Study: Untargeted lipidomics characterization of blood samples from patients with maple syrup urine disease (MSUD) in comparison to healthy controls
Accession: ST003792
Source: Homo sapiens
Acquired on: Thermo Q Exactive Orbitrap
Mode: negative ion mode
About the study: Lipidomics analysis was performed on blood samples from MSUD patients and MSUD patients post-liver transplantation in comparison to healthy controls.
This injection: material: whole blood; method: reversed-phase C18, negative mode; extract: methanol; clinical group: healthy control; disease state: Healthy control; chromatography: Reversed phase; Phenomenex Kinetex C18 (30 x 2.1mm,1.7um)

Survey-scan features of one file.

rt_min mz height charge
3.06 832.511 8.2e5 1
3.06 758.534 6.7e5 -
3.06 911.565 6.2e5 1
3.06 1499.079 5.1e5 -
3.06 312.172 3.2e5 -
3.06 734.593 2.6e5 1
3.07 747.566 9.2e6 1
3.07 836.544 8.6e6 1
3.07 339.327 1.5e6 1
3.07 824.544 6.8e5 1
3.07 779.592 5.0e5 1
3.07 673.528 3.7e5 1
3.07 784.550 3.6e5 1
3.07 445.369 3.2e5 1
3.07 808.550 2.9e5 1
3.08 777.577 9.2e5 1
3.08 774.530 6.3e5 1
3.08 1082.684 5.4e5 1
3.08 365.342 5.1e5 1
3.08 773.535 3.6e5 -
3.08 764.523 3.2e5 -
3.09 812.540 1.0e7 1
3.09 888.567 1.9e6 1
3.09 647.466 8.1e5 1
3.09 141.016 5.2e5 -
3.10 673.481 6.0e6 1
3.10 773.582 3.5e5 -
3.10 453.395 3.1e5 1
3.11 762.531 8.2e6 1
3.12 761.581 1.0e8 1
3.12 838.560 1.5e7 1
3.12 687.543 4.5e6 1
3.12 920.632 3.7e6 1
3.12 863.565 2.4e6 -
3.12 1491.109 1.6e6 -
3.12 723.497 1.1e6 1
3.12 913.581 8.8e5 1
3.12 737.537 6.7e5 1
3.12 1449.123 6.2e5 1
3.12 796.549 4.3e5 1
3.12 1376.048 2.6e5 1
3.14 788.545 3.6e7 1
3.14 699.497 2.0e6 1
3.15 864.575 7.9e6 1
3.15 787.597 6.9e6 1
3.15 812.970 9.5e5 2
3.15 799.962 8.1e5 -
3.15 776.548 5.9e5 1
3.15 775.549 5.2e5 -
3.15 353.342 3.3e5 -
3.17 840.576 4.4e7 1
3.17 762.508 3.0e7 1
3.17 758.579 3.8e6 -
3.17 764.595 3.7e6 1
3.17 802.560 3.6e6 1
3.17 659.514 2.8e6 -
3.17 712.492 1.7e6 1
3.17 736.492 1.0e6 1
3.17 772.550 8.4e5 -
3.17 826.560 8.4e5 1
3.17 890.591 5.8e5 1
3.17 707.501 5.2e5 -
3.17 726.508 4.5e5 -
3.17 798.564 4.3e5 -
3.17 235.973 3.8e5 -
3.17 810.566 2.9e5 1
3.17 786.561 2.9e5 -
3.17 794.532 2.9e5 -
3.17 822.564 2.7e5 1
3.20 738.508 1.4e8 1
3.20 816.576 1.3e8 1
3.20 714.508 6.3e7 1
3.20 866.591 1.1e7 1
3.20 720.497 6.0e6 -
3.20 701.513 4.3e6 1
3.20 775.597 3.9e6 1
3.20 311.169 3.5e6 1
3.20 325.184 3.2e6 1
3.20 339.200 2.0e6 1
3.20 708.498 1.1e6 -
3.20 201.025 1.0e6 -
3.20 297.153 9.8e5 1
3.20 778.561 9.2e5 1
3.20 768.552 8.2e5 -
3.20 722.630 6.5e5 1
3.20 828.575 6.0e5 1
3.20 217.002 5.9e5 -
3.20 770.570 4.9e5 1
3.20 234.975 4.4e5 -
3.20 820.552 4.3e5 -
3.20 265.148 4.1e5 -
3.20 852.575 3.9e5 1
3.20 878.591 3.2e5 -
3.20 718.600 3.0e5 -
3.22 842.590 3.0e7 1
3.22 764.523 2.4e7 1
3.22 746.513 4.3e6 1
3.22 824.581 2.1e6 1
3.22 813.978 1.9e6 2
3.22 367.358 1.9e6 1
3.22 854.591 1.2e6 1
3.22 725.604 3.3e5 -
3.24 792.576 2.0e7 1
3.24 789.613 1.9e7 1
3.24 826.596 2.7e6 1
3.24 800.581 2.0e6 1
3.24 830.591 2.0e6 -
3.24 715.575 7.2e5 1
3.24 850.597 4.0e5 1
3.26 818.592 8.8e7 1
3.26 722.513 3.2e7 1
3.26 690.508 2.4e6 1
3.26 892.607 2.3e6 1
3.26 815.629 2.0e6 1
3.26 852.612 1.4e6 1
3.26 772.528 1.1e6 1
3.26 752.524 8.2e5 1
3.26 900.594 5.7e5 1
3.26 1393.856 5.5e5 1
3.26 728.525 4.7e5 1
3.26 1367.840 4.0e5 -
3.28 868.607 1.7e7 1
3.28 748.528 1.3e7 1
3.28 698.513 2.7e6 1
3.28 790.539 1.7e6 1
3.28 1476.098 1.0e6 1
3.28 806.590 7.7e5 1
3.28 841.644 6.1e5 -
3.28 381.374 3.8e5 1
3.29 716.524 5.1e7 1
3.29 844.607 4.8e7 1
3.29 894.622 1.3e6 1
3.29 803.630 8.0e5 -
3.31 766.539 3.3e7 1
3.31 742.539 2.2e7 1
3.31 870.621 9.4e6 1
3.31 792.553 2.7e6 1
3.31 536.504 2.3e6 -
3.31 832.607 2.2e6 1
3.31 736.529 2.1e6 1
3.31 572.481 2.1e6 -
3.31 802.597 1.9e6 1
3.31 473.385 7.1e5 1
3.31 582.510 5.7e5 1
3.31 762.544 4.5e5 -
3.33 700.529 1.5e7 1
3.33 817.644 1.0e7 1
3.33 774.544 6.8e6 1
3.33 821.611 5.3e6 1
3.33 1395.872 5.2e6 1
3.33 1369.856 4.5e6 1
3.33 533.406 2.7e6 1
3.33 854.627 2.1e6 1
3.33 1335.851 1.6e6 1
3.33 730.539 1.6e6 1
3.33 1309.835 1.5e6 1
3.33 395.389 6.7e5 1
3.33 829.648 3.4e5 -
3.33 593.373 3.2e5 -
3.33 673.505 3.1e5 -
3.35 750.544 6.2e7 1
3.35 595.542 3.6e7 -
3.35 846.623 3.0e7 1
3.35 843.660 1.3e7 1
3.35 581.526 8.9e5 -
3.35 830.627 8.4e5 -
3.35 896.636 8.4e5 1
3.35 743.606 3.1e5 -
3.35 880.645 3.0e5 1
3.37 744.555 2.8e7 1
3.37 869.675 1.8e7 1
3.37 776.560 1.1e7 1
3.37 726.545 6.3e6 1
3.37 794.570 3.5e6 1
3.37 571.497 1.8e6 -
3.37 1192.793 1.2e6 -
3.37 1048.758 1.2e6 1
3.37 764.560 1.2e6 1
3.37 1383.872 1.0e6 1
3.37 714.545 9.4e5 -
3.37 873.640 6.8e5 -
3.37 610.541 6.7e5 1
3.37 767.607 5.9e5 -
3.37 1415.898 5.1e5 -
3.37 649.504 4.3e5 -
3.39 1397.888 1.3e7 1
3.39 857.676 6.8e6 1
3.39 1337.866 4.1e6 1
3.39 831.661 3.9e6 1
3.39 806.629 2.3e6 1
3.39 1030.741 2.1e6 1
3.39 675.520 1.3e6 1
3.39 564.536 1.2e6 -
3.39 770.569 1.0e6 1
3.39 889.701 7.0e5 -
3.39 601.516 6.1e5 -
3.39 887.685 3.3e5 1
3.41 778.575 2.1e7 1
3.41 728.560 1.5e7 1
3.41 651.521 2.9e6 1
